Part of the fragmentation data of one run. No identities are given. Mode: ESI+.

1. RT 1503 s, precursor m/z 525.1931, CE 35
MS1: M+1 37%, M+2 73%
(148.125; 6)
(164.994; 27)
(166.067; 10)
(182.087; 22)
(183.042; 100)
(184.046; 79)
(231.930; 5)
(345.851; 11)
(455.132; 8)
(507.877; 7)

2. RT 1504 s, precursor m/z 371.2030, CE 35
(123.026; 6)
(133.025; 100)
(137.000; 9)
(165.014; 11)
(183.071; 72)
(202.822; 6)
(254.958; 5)
(327.037; 7)
(328.363; 6)
(352.864; 12)

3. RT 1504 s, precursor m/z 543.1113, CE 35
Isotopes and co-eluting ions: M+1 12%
(183.030; 2)
(232.977; 6)
(308.933; 12)
(319.020; 6)
(336.159; 8)
(337.037; 100)
(338.159; 1)
(395.023; 2)
(412.948; 80)
(525.186; 12)

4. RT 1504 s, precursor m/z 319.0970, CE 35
(122.949; 3)
(137.061; 6)
(141.048; 1)
(146.939; 3)
(156.947; 4)
(179.073; 43)
(196.990; 100)
(257.061; 1)
(273.025; 2)
(301.208; 9)

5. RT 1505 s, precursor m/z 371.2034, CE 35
(132.983; 100)
(164.925; 5)
(183.049; 32)
(203.034; 6)
(209.165; 4)
(215.167; 5)
(271.246; 3)
(327.042; 5)
(353.058; 6)
(355.102; 3)

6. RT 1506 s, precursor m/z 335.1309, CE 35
(173.028; 100)
(201.099; 1)
(215.058; 1)
(234.940; 2)
(261.172; 1)
(273.295; 1)
(275.308; 2)
(289.082; 3)
(317.198; 9)

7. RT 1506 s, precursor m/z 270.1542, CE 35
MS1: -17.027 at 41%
(118.989; 15)
(145.019; 13)
(152.917; 78)
(172.096; 12)
(224.165; 23)
(228.055; 17)
(229.107; 42)
(251.757; 44)
(252.974; 100)
(260.707; 15)

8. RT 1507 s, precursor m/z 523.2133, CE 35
(165.012; 13)
(183.035; 100)
(184.047; 3)
(315.267; 4)
(322.969; 3)
(340.912; 8)
(360.048; 3)
(361.198; 5)
(391.163; 8)
(505.181; 16)

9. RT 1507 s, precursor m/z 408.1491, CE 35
(147.147; 2)
(180.188; 3)
(211.094; 100)
(233.067; 2)
(289.938; 9)
(291.982; 2)
(348.888; 2)
(364.432; 2)
(390.197; 6)
(399.253; 9)

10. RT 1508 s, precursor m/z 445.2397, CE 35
(133.036; 2)
(151.053; 100)
(283.130; 2)
(312.311; 6)
(312.925; 48)
(327.073; 2)
(357.283; 2)
(401.297; 13)
(427.007; 6)
(429.194; 3)

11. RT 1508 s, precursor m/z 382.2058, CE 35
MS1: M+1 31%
(148.995; 50)
(214.129; 15)
(250.050; 31)
(252.121; 31)
(293.144; 17)
(311.174; 20)
(323.024; 15)
(335.978; 39)
(346.805; 37)
(364.081; 100)

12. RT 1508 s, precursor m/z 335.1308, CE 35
(173.013; 100)
(233.142; 1)
(245.153; 2)
(289.138; 5)
(317.143; 12)

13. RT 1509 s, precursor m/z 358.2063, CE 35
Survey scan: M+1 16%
(110.967; 3)
(151.030; 100)
(152.054; 75)
(177.109; 5)
(179.041; 25)
(197.118; 62)
(313.987; 18)
(315.168; 4)
(340.407; 21)
(341.234; 16)

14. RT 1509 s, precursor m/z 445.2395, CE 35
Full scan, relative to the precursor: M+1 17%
(132.992; 3)
(150.973; 100)
(197.122; 3)
(263.229; 1)
(283.234; 3)
(312.200; 8)
(313.049; 41)
(383.092; 1)
(401.313; 9)
(427.212; 5)

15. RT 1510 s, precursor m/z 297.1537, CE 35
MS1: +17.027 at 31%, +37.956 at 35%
(99.033; 6)
(135.030; 25)
(210.941; 61)
(221.105; 6)
(225.157; 8)
(239.244; 8)
(251.084; 9)
(279.143; 100)
(280.969; 25)
(288.244; 7)

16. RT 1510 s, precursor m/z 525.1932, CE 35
(165.002; 24)
(166.094; 17)
(183.090; 100)
(184.087; 66)
(343.998; 14)
(350.781; 13)
(396.148; 14)
(445.818; 9)
(489.905; 8)
(508.990; 10)

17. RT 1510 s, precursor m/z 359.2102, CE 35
(133.033; 4)
(150.963; 100)
(152.017; 81)
(177.150; 5)
(179.121; 18)
(197.007; 61)
(313.161; 13)
(314.066; 26)
(340.340; 28)
(341.291; 17)

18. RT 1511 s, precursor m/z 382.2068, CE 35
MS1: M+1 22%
(149.153; 20)
(158.798; 13)
(166.997; 30)
(249.851; 13)
(291.094; 18)
(293.925; 10)
(337.276; 11)
(347.144; 13)
(351.777; 14)
(364.092; 100)

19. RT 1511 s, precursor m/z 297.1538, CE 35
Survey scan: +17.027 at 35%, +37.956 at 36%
(99.012; 10)
(133.028; 6)
(135.008; 30)
(207.169; 8)
(211.083; 41)
(225.062; 11)
(239.037; 6)
(251.024; 8)
(279.139; 100)
(281.046; 20)

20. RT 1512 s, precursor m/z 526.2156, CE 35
(183.122; 100)
(184.033; 41)
(337.753; 42)
(348.355; 25)
(376.030; 24)
(378.286; 26)
(423.815; 22)
(480.312; 29)
(482.124; 38)
(507.733; 76)

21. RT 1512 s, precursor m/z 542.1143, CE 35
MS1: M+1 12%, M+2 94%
(232.995; 6)
(308.062; 13)
(309.103; 5)
(318.242; 4)
(319.189; 6)
(336.023; 100)
(336.981; 66)
(412.037; 89)
(413.167; 28)
(524.281; 16)

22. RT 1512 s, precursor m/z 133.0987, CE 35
(86.942; 100)

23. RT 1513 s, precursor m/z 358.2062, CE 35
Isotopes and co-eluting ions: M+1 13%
(133.008; 3)
(151.010; 100)
(312.695; 17)
(340.295; 5)

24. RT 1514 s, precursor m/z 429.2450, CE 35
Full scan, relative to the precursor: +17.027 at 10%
(132.969; 32)
(135.011; 45)
(215.229; 10)
(267.179; 11)
(279.210; 7)
(295.144; 7)
(296.841; 100)
(393.357; 14)
(411.293; 35)
(412.280; 6)

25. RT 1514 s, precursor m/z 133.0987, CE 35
(86.929; 100)

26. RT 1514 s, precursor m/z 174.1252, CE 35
(60.036; 47)
(83.928; 17)
(96.950; 64)
(114.014; 100)
(128.062; 33)
(131.917; 51)
(145.970; 21)
(153.104; 21)
(155.956; 95)
(158.960; 19)

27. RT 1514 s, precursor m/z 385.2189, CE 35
(133.040; 33)
(205.021; 10)
(219.131; 5)
(223.019; 14)
(229.184; 5)
(247.070; 10)
(265.142; 71)
(331.143; 5)
(349.182; 20)
(367.142; 100)

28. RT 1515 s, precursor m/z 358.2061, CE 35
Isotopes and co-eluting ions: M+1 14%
(133.040; 3)
(150.964; 100)
(312.208; 1)
(312.812; 17)

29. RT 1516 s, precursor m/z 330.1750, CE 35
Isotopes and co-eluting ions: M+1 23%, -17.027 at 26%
(150.053; 8)
(151.043; 29)
(168.040; 9)
(267.298; 3)
(284.200; 4)
(286.169; 3)
(288.819; 3)
(295.054; 11)
(312.268; 48)
(312.978; 100)

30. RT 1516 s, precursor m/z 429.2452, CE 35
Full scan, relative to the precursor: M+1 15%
(132.970; 56)
(134.955; 50)
(215.001; 6)
(253.232; 5)
(267.081; 12)
(295.059; 5)
(296.832; 100)
(310.722; 4)
(313.101; 3)
(411.267; 46)

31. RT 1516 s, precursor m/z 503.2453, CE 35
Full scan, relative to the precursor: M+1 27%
(162.856; 16)
(208.806; 32)
(238.881; 100)
(258.716; 21)
(265.111; 6)
(294.816; 29)
(369.135; 6)
(370.122; 8)
(370.889; 85)
(485.004; 10)

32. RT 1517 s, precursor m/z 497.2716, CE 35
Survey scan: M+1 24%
(150.853; 3)
(166.986; 5)
(321.113; 100)
(321.969; 4)
(335.276; 4)
(347.007; 3)
(363.052; 3)
(365.069; 3)
(478.383; 4)
(479.109; 35)

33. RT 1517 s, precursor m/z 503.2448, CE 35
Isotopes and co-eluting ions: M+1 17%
(163.012; 8)
(208.877; 42)
(238.938; 100)
(258.258; 8)
(258.971; 7)
(265.089; 6)
(294.789; 31)
(369.071; 5)
(370.785; 77)
(485.300; 8)

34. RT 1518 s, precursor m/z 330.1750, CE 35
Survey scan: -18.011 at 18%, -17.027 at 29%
(102.086; 1)
(149.911; 3)
(151.102; 17)
(168.101; 11)
(198.183; 4)
(252.951; 1)
(284.994; 2)
(306.837; 3)
(312.058; 7)
(312.776; 100)

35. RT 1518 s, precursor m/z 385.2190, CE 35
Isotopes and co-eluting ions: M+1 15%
(132.977; 41)
(204.977; 9)
(219.076; 6)
(223.098; 11)
(237.032; 5)
(247.167; 10)
(265.114; 72)
(331.234; 6)
(349.148; 21)
(367.091; 100)

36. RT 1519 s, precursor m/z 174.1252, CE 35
(59.923; 29)
(96.027; 33)
(97.038; 19)
(113.971; 100)
(114.966; 16)
(118.110; 15)
(126.131; 11)
(131.985; 32)
(156.044; 64)
(159.078; 9)

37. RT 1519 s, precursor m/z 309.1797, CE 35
(116.907; 1)
(131.006; 3)
(133.024; 2)
(146.953; 2)
(177.023; 100)
(262.988; 7)
(272.983; 2)
(281.124; 1)
(291.097; 23)

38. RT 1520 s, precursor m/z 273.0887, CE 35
(140.165; 8)
(140.950; 100)
(255.104; 1)

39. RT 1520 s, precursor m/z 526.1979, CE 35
(183.092; 78)
(205.206; 19)
(226.969; 29)
(230.172; 21)
(333.200; 26)
(350.314; 30)
(365.208; 40)
(420.181; 18)
(477.719; 30)
(508.285; 100)

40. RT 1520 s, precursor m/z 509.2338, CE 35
(147.010; 19)
(163.158; 3)
(178.916; 51)
(180.950; 8)
(196.994; 79)
(219.222; 6)
(311.221; 6)
(376.390; 4)
(378.939; 4)
(491.032; 100)

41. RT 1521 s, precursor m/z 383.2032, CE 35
(132.968; 100)
(217.133; 4)
(221.191; 9)
(235.091; 18)
(250.863; 4)
(252.987; 83)
(292.776; 4)
(307.030; 6)
(337.029; 3)
(365.063; 9)

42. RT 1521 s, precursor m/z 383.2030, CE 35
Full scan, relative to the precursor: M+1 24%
(133.033; 81)
(203.058; 4)
(216.943; 5)
(220.997; 10)
(234.991; 13)
(253.050; 100)
(293.016; 3)
(307.082; 4)
(337.360; 3)
(365.005; 8)

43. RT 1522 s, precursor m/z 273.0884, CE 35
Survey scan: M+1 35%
(139.943; 7)
(140.932; 100)
(255.079; 1)

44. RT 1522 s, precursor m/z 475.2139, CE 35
(162.932; 10)
(180.982; 12)
(193.210; 14)
(247.081; 22)
(271.096; 23)
(294.902; 27)
(312.926; 100)
(324.991; 17)
(361.307; 21)
(457.004; 9)

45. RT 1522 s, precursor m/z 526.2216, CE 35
(292.357; 32)
(345.279; 30)
(359.148; 61)
(375.074; 52)
(378.073; 52)
(387.115; 72)
(391.271; 41)
(392.224; 100)
(393.744; 30)
(394.653; 36)

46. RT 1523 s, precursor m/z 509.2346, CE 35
(147.017; 20)
(179.107; 65)
(180.934; 9)
(196.870; 100)
(263.059; 6)
(311.046; 13)
(329.072; 7)
(375.048; 7)
(393.142; 8)
(491.114; 79)

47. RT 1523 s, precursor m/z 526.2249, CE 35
(350.281; 82)
(363.893; 50)
(365.272; 54)
(392.316; 64)
(412.201; 59)
(426.386; 74)
(482.179; 59)
(489.905; 48)
(497.387; 85)
(508.289; 100)

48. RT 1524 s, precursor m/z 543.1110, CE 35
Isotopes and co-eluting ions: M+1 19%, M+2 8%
(233.150; 7)
(309.022; 8)
(310.105; 10)
(336.980; 100)
(338.046; 74)
(339.117; 4)
(413.024; 72)
(414.026; 67)
(525.099; 6)
(526.287; 14)

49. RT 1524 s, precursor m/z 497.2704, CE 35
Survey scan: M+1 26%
(149.007; 4)
(167.064; 4)
(317.051; 3)
(321.117; 100)
(335.171; 3)
(346.360; 4)
(347.046; 2)
(364.920; 4)
(478.384; 7)
(479.105; 24)

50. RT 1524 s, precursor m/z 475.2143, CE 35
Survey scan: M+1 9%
(180.986; 36)
(247.054; 47)
(294.761; 87)
(312.967; 100)
(324.852; 30)
(361.214; 22)
(429.111; 37)
(454.425; 28)
(457.052; 54)
(465.506; 17)

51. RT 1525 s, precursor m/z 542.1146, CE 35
(233.088; 7)
(307.995; 11)
(309.148; 7)
(319.059; 5)
(335.957; 100)
(337.015; 66)
(411.312; 13)
(412.081; 87)
(413.074; 23)
(524.208; 17)

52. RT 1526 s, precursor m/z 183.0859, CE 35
(68.906; 2)
(98.997; 1)
(111.030; 1)
(129.002; 7)
(137.046; 10)
(141.905; 6)
(146.980; 33)
(164.977; 100)

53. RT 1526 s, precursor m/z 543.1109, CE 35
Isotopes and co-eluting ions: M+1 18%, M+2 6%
(233.029; 6)
(309.002; 11)
(310.123; 9)
(336.981; 100)
(338.000; 91)
(339.087; 5)
(413.022; 79)
(414.094; 76)
(525.166; 9)
(526.183; 17)

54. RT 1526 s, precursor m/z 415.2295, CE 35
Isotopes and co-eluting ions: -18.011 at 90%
(133.027; 100)
(147.020; 16)
(253.088; 84)
(282.797; 10)
(320.992; 2)
(338.981; 6)
(355.220; 2)
(361.123; 1)
(369.127; 2)
(397.223; 19)

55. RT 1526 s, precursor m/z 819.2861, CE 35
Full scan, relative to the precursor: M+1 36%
(242.941; 15)
(329.052; 17)
(347.073; 33)
(365.055; 100)
(432.879; 33)
(437.222; 84)
(456.920; 18)
(510.097; 16)
(520.843; 18)
(800.952; 40)

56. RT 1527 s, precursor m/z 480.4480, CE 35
(304.121; 9)
(305.261; 100)
(317.160; 8)
(319.274; 20)
(332.272; 8)
(347.934; 16)
(362.167; 7)
(404.715; 10)
(444.439; 18)
(461.957; 8)

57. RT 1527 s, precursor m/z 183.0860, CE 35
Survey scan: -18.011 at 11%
(68.897; 3)
(98.986; 2)
(111.058; 1)
(128.985; 7)
(137.062; 10)
(141.819; 8)
(147.047; 36)
(164.977; 100)

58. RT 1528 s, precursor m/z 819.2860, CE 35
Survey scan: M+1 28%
(261.145; 12)
(287.172; 21)
(333.138; 20)
(347.048; 46)
(364.797; 71)
(374.914; 30)
(437.108; 100)
(497.341; 19)
(782.807; 16)
(801.027; 65)

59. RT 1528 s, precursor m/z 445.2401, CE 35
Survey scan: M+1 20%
(151.005; 76)
(152.050; 38)
(297.298; 6)
(312.823; 30)
(313.854; 48)
(340.142; 4)
(357.336; 21)
(358.115; 100)
(402.214; 8)
(428.239; 5)

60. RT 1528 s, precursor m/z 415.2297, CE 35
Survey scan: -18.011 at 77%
(133.100; 100)
(147.013; 10)
(221.166; 2)
(235.119; 2)
(253.138; 100)
(282.922; 13)
(285.146; 2)
(339.209; 7)
(369.069; 2)
(397.139; 11)

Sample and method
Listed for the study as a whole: Petroselinum crispum, blank sample
Instrument: LTQ-FT (Thermo Fisher Scientific)
Sample: organism: Petroselinum crispum; tissue: shoot; cultivar: Paramount; treatment: greenhouse grown, 15N labeled
Study: LC-MS analysis of parsley
